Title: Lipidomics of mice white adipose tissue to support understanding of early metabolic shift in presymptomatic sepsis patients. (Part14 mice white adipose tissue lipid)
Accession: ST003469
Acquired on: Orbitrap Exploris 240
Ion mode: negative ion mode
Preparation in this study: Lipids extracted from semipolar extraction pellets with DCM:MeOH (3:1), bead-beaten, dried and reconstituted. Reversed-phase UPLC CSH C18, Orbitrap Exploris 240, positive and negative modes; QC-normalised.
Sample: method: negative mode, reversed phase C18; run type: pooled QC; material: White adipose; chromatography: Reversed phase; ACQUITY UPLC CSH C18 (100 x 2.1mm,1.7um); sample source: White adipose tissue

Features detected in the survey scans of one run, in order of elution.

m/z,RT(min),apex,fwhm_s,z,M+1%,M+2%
1435.210,14.78,5.8e5,8,1,83,78
1433.212,14.78,3.3e5,7,1,107,-
1173.290,14.82,1.2e6,5,1,106,-
1301.246,14.82,7.6e5,8,1,106,-
1223.228,14.82,5.8e5,8,1,111,-
567.088,14.82,3.9e5,5,1,48,-
1225.226,14.83,9.1e5,8,1,83,59
1277.300,14.83,3.3e5,5,1,124,-
1416.226,14.84,8.3e5,3,1,87,83
804.106,14.84,7.0e5,7,-,-,-
1407.192,14.84,5.5e5,3,1,78,55
1405.327,14.84,5.3e5,3,1,120,-
1415.230,14.84,4.9e5,3,-,-,-
1424.251,14.84,4.3e5,3,1,105,-
875.145,14.85,1.1e6,6,1,84,77
803.105,14.85,8.2e5,7,-,-,-
1089.126,14.85,6.7e5,7,1,59,26
805.104,14.85,6.3e5,6,1,51,33
1284.195,14.85,6.2e5,10,1,106,108
894.155,14.85,3.7e5,9,-,-,-
1334.364,14.85,3.6e5,3,1,76,81
1255.218,14.85,3.6e5,7,1,54,-
789.144,14.85,3.5e5,5,-,-,-
1405.214,14.85,3.5e5,3,-,-,-
1085.128,14.86,1.6e6,7,1,106,102
1442.190,14.86,1.4e6,21,-,-,-
1439.192,14.86,9.5e5,22,-,-,-
1445.182,14.86,3.3e5,21,1,38,-
1180.174,14.86,3.3e5,7,-,-,-
1455.319,14.87,7.4e5,3,1,137,-
996.077,14.87,3.4e5,5,1,83,-
225.025,14.89,3.6e6,4,-,-,-
240.059,14.89,1.3e6,4,1,9,-
1248.306,14.89,1.2e6,4,1,99,70
951.233,14.89,9.7e5,4,1,75,76
241.056,14.89,9.6e5,4,-,-,-
298.047,14.89,9.4e5,4,-,-,-
1247.306,14.89,9.2e5,4,-,-,-
1025.252,14.89,7.4e5,4,1,93,83
299.044,14.89,6.3e5,4,-,-,-
